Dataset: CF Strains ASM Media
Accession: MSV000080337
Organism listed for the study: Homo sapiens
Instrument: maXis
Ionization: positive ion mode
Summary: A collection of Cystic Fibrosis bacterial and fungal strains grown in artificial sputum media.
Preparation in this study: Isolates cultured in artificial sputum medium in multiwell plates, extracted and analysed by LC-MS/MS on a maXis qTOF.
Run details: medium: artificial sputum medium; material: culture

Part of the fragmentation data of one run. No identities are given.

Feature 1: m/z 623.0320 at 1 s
289.943	13
393.972	20
413.974	12
415.972	13
455.991	18
477.983	19
540.004	70
541.007	12
558.016	20
623.032	100

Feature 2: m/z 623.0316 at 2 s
333.944	15
393.970	14
413.974	13
415.973	17
455.986	16
475.995	24
477.986	33
540.007	100
558.019	27
623.030	98

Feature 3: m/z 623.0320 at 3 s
125.987	14
329.957	12
393.973	23
413.971	30
415.970	22
455.986	13
477.991	36
540.006	83
558.019	26
623.033	100

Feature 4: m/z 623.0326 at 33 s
353.954	14
393.973	30
413.978	14
455.987	25
475.989	36
477.991	32
540.006	96
541.006	17
558.014	38
623.031	100

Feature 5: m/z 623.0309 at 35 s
331.951	12
393.971	26
415.973	22
457.984	12
475.989	19
477.988	52
540.005	75
541.012	19
558.013	41
623.030	100

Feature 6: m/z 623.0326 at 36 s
289.943	14
331.956	14
393.972	19
413.977	15
455.985	19
475.993	39
477.986	48
540.007	100
558.013	32
623.029	81

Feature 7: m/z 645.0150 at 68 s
97.007	61
115.037	95
175.035	53
326.956	61
369.011	53
374.788	50
404.918	51
528.714	52
640.739	52
645.009	100

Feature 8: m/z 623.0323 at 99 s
287.953	17
393.970	24
413.973	16
415.973	17
475.995	40
477.990	33
540.007	91
541.005	17
558.016	37
623.032	100

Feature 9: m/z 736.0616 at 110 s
114.090	13
115.039	13
377.016	16
408.812	11
413.795	14
492.731	12
595.855	11
644.012	100
645.015	12
646.049	11

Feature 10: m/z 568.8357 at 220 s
112.990	9
129.099	13
133.056	14
217.097	10
230.111	100
231.121	12
329.174	9
406.082	16
438.208	9
468.234	14

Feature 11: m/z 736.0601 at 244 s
167.028	13
213.121	17
555.515	14
566.992	13
581.943	14
644.006	100
645.013	30
708.427	14
732.372	20
733.392	17

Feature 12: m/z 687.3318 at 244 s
77.055	16
217.078	25
229.155	100
230.159	35
407.952	19
440.250	34
477.985	16
619.300	16
623.328	17
644.017	16

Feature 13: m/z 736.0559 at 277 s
115.035	11
232.968	7
274.955	10
291.161	8
337.781	6
561.081	6
628.884	7
644.007	100
645.015	15
647.950	7

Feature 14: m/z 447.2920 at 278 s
117.077	13
131.002	12
175.124	12
208.064	11
221.040	11
228.983	13
246.978	12
260.948	12
299.995	13
447.292	100

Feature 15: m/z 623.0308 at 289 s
289.945	19
352.943	18
393.974	27
455.986	20
475.993	20
477.989	48
540.008	96
541.008	26
558.013	38
623.031	100

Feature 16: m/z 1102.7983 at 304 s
540.914	14
542.917	16
543.914	15
560.895	33
561.889	29
562.897	100
563.902	24
564.899	52
570.280	15
795.017	15

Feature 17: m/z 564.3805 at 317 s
121.064	32
149.011	32
208.945	33
215.078	32
226.054	32
239.018	33
344.836	30
351.143	32
407.033	46
564.379	100

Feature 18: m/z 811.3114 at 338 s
140.960	12
184.072	22
201.090	16
425.135	100
425.215	13
426.142	63
426.205	12
427.136	13
427.856	12
558.697	13

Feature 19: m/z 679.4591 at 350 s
198.972	13
209.083	14
233.044	13
339.167	14
369.878	12
453.197	14
463.880	12
480.832	12
659.253	15
679.457	100

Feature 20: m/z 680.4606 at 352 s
111.002	15
133.065	18
171.107	18
180.904	14
294.955	18
403.228	15
498.062	14
520.219	15
622.025	22
680.463	100

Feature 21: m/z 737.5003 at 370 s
119.100	7
201.118	7
437.193	53
438.184	19
438.276	9
480.248	10
573.064	7
641.087	8
644.001	16
737.505	100

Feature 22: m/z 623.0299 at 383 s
333.947	15
373.961	15
393.972	14
415.973	14
475.993	20
477.989	35
540.006	82
541.006	21
558.020	48
623.030	100

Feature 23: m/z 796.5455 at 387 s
160.139	27
164.916	34
204.774	38
224.044	30
283.147	32
381.196	25
512.162	30
614.916	25
621.286	34
796.552	100

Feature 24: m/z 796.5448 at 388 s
168.055	43
177.132	43
205.070	40
291.188	48
426.204	51
626.037	43
693.852	44
697.024	49
754.988	39
796.537	100

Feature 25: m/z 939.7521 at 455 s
323.256	24
341.209	25
342.209	16
345.239	19
357.233	27
523.339	14
564.444	14
639.488	100
640.491	26
641.502	16

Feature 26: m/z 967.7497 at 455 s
343.210	16
345.234	39
346.245	13
445.035	12
663.461	11
666.495	13
667.485	100
668.488	73
668.565	12
669.496	22

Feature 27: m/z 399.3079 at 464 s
118.972	13
124.049	13
252.258	12
263.233	11
264.262	29
266.228	12
293.145	14
384.381	14
397.425	13
399.310	100

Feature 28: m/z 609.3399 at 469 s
120.080	8
176.070	8
258.117	8
285.054	9
295.998	9
309.231	8
324.255	8
332.338	7
467.376	10
609.336	100

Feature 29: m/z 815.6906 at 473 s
124.997	12
128.081	9
146.096	7
184.072	100
186.101	6
258.027	10
432.977	6
610.982	7
633.559	12
633.643	6

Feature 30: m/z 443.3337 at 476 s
136.072	8
140.064	7
155.139	7
188.067	6
259.085	7
283.261	9
399.226	9
399.258	8
441.227	7
443.332	100

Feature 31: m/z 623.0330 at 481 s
393.965	20
413.978	14
415.971	24
455.987	14
475.986	16
477.987	41
540.003	100
541.006	22
558.015	38
623.033	75

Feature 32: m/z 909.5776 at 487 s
96.941	18
140.055	24
151.822	19
162.081	41
198.149	16
575.497	16
577.501	19
603.703	19
666.495	19
909.570	100

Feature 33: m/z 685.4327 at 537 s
104.103	12
123.085	15
129.046	11
199.124	12
250.175	12
304.200	13
545.292	13
548.475	12
661.439	12
685.430	100

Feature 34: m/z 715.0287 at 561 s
117.089	12
175.130	8
184.072	22
186.122	11
233.174	22
407.294	12
575.504	34
576.503	18
577.516	100
578.523	28

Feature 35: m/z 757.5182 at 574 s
117.095	15
184.072	100
185.075	22
186.122	15
215.144	25
273.695	21
459.258	14
510.328	16
753.579	16
757.522	15

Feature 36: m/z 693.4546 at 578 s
101.075	7
211.092	10
282.281	10
505.346	11
551.500	33
551.591	8
552.506	14
691.432	13
691.494	10
693.452	100

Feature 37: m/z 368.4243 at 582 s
49.026	11
95.081	11
100.096	17
116.105	17
139.068	11
162.081	15
184.071	22
295.157	11
325.330	14
368.423	100

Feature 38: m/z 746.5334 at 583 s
117.089	26
159.136	24
184.072	52
233.168	23
308.239	20
349.256	22
603.534	100
604.537	31
700.365	24
743.457	23

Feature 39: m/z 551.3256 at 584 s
83.065	9
97.859	11
144.073	10
264.269	34
265.273	10
278.287	9
282.277	14
509.278	12
543.716	9
551.326	100

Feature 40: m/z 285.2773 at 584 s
104.052	9
133.052	9
146.060	30
147.064	25
171.089	9
175.061	93
186.053	100
187.058	12
188.068	37
200.070	12

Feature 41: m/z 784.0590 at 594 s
117.089	24
175.134	36
176.131	24
184.072	100
186.124	52
215.146	42
233.171	41
273.184	24
360.246	17
410.945	16

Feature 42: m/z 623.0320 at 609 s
393.971	12
413.980	14
415.971	21
455.984	18
477.992	33
478.987	14
540.007	90
558.016	28
559.022	15
623.031	100

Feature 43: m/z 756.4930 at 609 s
87.041	22
117.088	22
145.088	27
184.072	100
200.118	51
201.126	22
203.123	36
229.139	24
261.167	21
756.487	37

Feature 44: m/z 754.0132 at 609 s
87.042	93
175.129	25
184.068	31
200.119	100
203.128	77
229.141	45
258.170	40
261.170	60
287.181	38
697.482	28

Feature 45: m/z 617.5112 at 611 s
155.063	49
232.923	40
264.266	92
312.255	50
328.021	40
373.962	51
455.991	42
475.984	67
540.008	100
558.028	47

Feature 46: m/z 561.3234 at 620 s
281.293	28
282.278	91
299.303	22
309.325	14
310.310	100
363.166	14
419.235	17
559.378	23
559.517	26
561.322	30

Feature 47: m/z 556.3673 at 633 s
87.043	76
97.101	79
151.149	76
183.208	71
216.890	100
442.213	65
498.297	65
536.578	67
539.446	76
554.509	65

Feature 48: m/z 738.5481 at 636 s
115.075	16
131.030	14
164.007	32
184.073	78
577.528	16
617.516	18
735.453	17
735.568	16
736.458	16
738.547	100

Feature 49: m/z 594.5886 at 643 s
224.235	11
247.247	13
264.268	100
265.274	22
310.311	48
312.327	19
327.333	20
339.281	10
423.287	11
591.564	11

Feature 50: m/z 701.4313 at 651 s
133.084	11
184.074	15
185.087	11
264.269	13
417.248	18
563.509	14
605.555	11
642.438	12
693.267	12
701.432	100

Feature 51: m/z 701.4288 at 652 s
80.948	13
86.094	13
166.099	13
168.124	12
184.072	27
264.267	30
265.270	18
341.304	13
563.506	17
701.431	100

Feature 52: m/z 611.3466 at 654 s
87.045	16
255.232	14
263.202	14
299.303	14
310.322	14
313.180	100
519.330	14
553.391	33
554.395	21
609.343	23

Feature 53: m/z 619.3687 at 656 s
126.995	39
264.268	52
393.963	58
415.964	49
455.991	36
477.988	86
540.005	78
558.021	36
617.408	44
619.365	100

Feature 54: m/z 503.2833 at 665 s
162.913	17
304.298	20
334.229	17
425.015	17
444.340	17
457.273	17
458.282	26
458.311	19
501.360	29
503.282	100

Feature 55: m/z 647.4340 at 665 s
139.148	11
183.057	12
184.067	11
250.251	11
252.273	17
263.259	11
264.268	100
265.268	17
283.281	26
647.434	24

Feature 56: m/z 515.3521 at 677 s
82.940	12
97.097	11
111.077	13
151.107	11
257.274	12
336.802	13
381.802	21
426.798	13
512.525	19
515.355	100

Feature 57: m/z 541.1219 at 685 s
149.040	19
246.158	15
257.265	14
264.267	24
282.279	21
283.279	33
284.269	14
301.063	16
539.455	14
541.121	100

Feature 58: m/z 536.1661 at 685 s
239.101	20
241.092	17
262.256	30
281.051	23
282.280	100
283.039	22
283.282	28
299.063	30
299.303	34
345.977	18

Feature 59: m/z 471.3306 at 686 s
80.951	13
161.985	21
185.887	15
217.080	13
223.981	14
231.263	13
271.148	17
389.453	13
468.390	12
471.329	100

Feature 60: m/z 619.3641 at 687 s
167.996	47
413.976	47
475.993	77
477.986	58
540.003	72
553.689	38
558.019	42
617.409	37
617.479	38
619.368	100

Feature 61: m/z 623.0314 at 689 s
262.246	49
264.269	48
393.971	37
415.967	34
495.265	45
496.266	33
539.998	100
558.017	49
621.366	47
623.032	94

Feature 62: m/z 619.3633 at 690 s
249.895	23
252.273	20
262.246	19
327.286	19
331.956	21
415.977	21
540.011	66
558.013	23
573.385	24
619.367	100

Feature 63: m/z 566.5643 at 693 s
236.233	27
264.266	100
282.274	48
283.281	43
299.306	18
309.326	23
310.308	47
312.331	20
457.272	15
548.552	23

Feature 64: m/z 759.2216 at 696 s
85.099	14
146.979	17
149.040	11
184.071	100
299.060	15
359.021	21
415.040	13
478.321	16
551.486	12
661.606	12

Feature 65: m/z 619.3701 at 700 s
262.249	22
267.963	19
353.961	21
445.296	20
475.996	26
477.995	34
540.011	64
541.005	30
617.613	21
619.366	100

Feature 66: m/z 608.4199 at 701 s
87.040	16
115.054	11
226.952	12
227.192	14
279.271	15
297.296	11
343.299	13
547.324	12
573.349	11
608.419	100

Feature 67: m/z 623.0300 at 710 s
394.987	33
454.957	33
521.003	33
543.501	33
620.374	73
620.565	35
621.365	43
621.423	41
621.486	37
623.028	100

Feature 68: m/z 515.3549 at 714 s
158.968	17
221.158	13
256.264	13
268.151	12
283.261	13
283.971	13
284.262	13
513.354	12
513.442	14
515.355	100

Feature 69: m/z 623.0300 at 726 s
171.094	27
301.213	24
307.273	37
466.318	23
475.989	29
540.003	65
619.366	28
619.417	25
620.367	70
623.033	100

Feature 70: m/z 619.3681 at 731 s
121.060	29
227.926	23
262.253	29
267.943	25
307.949	24
335.297	25
478.010	23
540.005	53
573.363	27
619.364	100

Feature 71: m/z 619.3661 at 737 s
106.960	18
208.956	17
269.243	19
269.932	17
351.938	18
352.956	20
455.991	20
477.984	29
616.576	27
619.364	100

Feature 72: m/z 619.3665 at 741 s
167.108	19
204.975	19
393.970	20
455.984	22
475.990	23
479.159	18
492.972	20
558.010	21
599.294	18
619.363	100

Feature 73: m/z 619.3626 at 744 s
289.947	38
298.276	35
393.969	54
477.988	34
540.007	83
548.457	36
558.025	77
559.034	40
573.359	46
619.368	100

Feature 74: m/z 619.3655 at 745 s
123.120	20
185.943	19
274.809	19
313.108	19
393.974	21
415.975	26
541.015	26
560.540	19
574.370	22
619.357	100

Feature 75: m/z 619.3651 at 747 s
219.102	23
264.276	26
339.079	26
393.967	38
477.999	35
539.916	28
540.009	49
573.371	26
616.574	31
619.364	100

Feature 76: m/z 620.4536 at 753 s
192.790	27
201.946	27
316.943	29
485.335	27
490.873	28
540.000	54
550.320	30
558.020	27
560.494	100
561.509	32

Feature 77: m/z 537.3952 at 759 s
252.268	9
253.279	4
256.263	6
264.268	100
265.272	27
281.296	6
282.278	36
283.283	11
490.486	4
537.395	41

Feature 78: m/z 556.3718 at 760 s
111.080	84
113.136	86
121.097	72
166.995	73
223.061	81
333.154	100
355.055	77
445.116	80
513.329	75
540.500	78

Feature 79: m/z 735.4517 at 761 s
100.032	14
158.961	15
164.008	15
176.113	22
184.074	34
189.074	14
495.041	15
539.390	17
731.598	15
735.457	100

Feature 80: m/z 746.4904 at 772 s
87.053	29
495.271	36
551.327	63
552.328	41
607.391	100
608.393	38
663.453	78
664.460	35
685.429	38
686.441	25

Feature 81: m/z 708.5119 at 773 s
495.265	66
496.270	37
551.328	100
552.333	56
553.341	13
554.330	12
607.389	98
608.394	37
663.450	78
664.458	52

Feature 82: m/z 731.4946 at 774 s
133.081	3
184.067	5
653.986	3
685.431	8
686.439	99
686.553	10
687.441	100
688.442	28
689.448	3

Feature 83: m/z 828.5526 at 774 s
124.083	20
164.125	12
165.109	65
166.096	100
167.099	19
168.176	13
387.138	11
607.386	9
664.485	13
674.592	9

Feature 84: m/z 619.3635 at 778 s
177.013	21
264.263	29
282.285	21
475.981	29
539.997	33
558.023	36
573.394	22
604.684	20
616.579	27
619.365	100

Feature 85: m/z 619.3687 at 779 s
264.268	71
331.961	23
455.983	26
540.014	69
558.017	33
574.365	47
607.416	30
616.600	29
617.430	31
619.369	100

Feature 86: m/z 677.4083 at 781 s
439.205	18
495.268	70
496.274	24
551.328	86
552.340	13
607.391	100
608.396	22
663.455	67
664.457	31
677.408	22

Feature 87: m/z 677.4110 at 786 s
439.205	19
495.266	88
496.273	14
551.331	88
607.391	100
608.397	32
663.449	76
664.452	30
675.462	11
677.406	22

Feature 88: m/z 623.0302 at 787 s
232.999	44
264.266	100
265.268	49
282.277	65
393.965	89
477.996	64
540.010	72
619.370	67
621.524	44
623.033	94

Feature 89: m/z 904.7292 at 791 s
86.092	19
124.083	68
242.284	100
243.285	30
247.165	63
283.014	22
607.385	21
663.460	20
664.452	24
741.527	25

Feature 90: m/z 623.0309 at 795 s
351.965	14
373.961	11
393.970	14
455.985	13
475.986	11
477.988	31
540.008	48
541.012	13
558.016	19
623.030	100

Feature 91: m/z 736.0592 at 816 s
115.032	25
220.931	15
229.977	16
293.189	17
344.171	13
404.822	14
460.844	14
592.893	19
644.009	100
646.015	17

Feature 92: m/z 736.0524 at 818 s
115.035	27
384.829	21
452.429	17
549.907	16
551.745	20
556.335	17
579.260	16
622.048	20
644.011	100
645.018	25

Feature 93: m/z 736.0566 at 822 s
115.035	17
173.060	16
215.066	11
441.828	12
526.312	13
535.357	12
555.824	11
555.885	12
644.011	100
645.018	14

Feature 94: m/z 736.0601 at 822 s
119.023	14
183.089	16
441.369	18
526.828	16
537.738	17
540.494	14
584.242	16
622.028	28
644.012	100
645.020	31
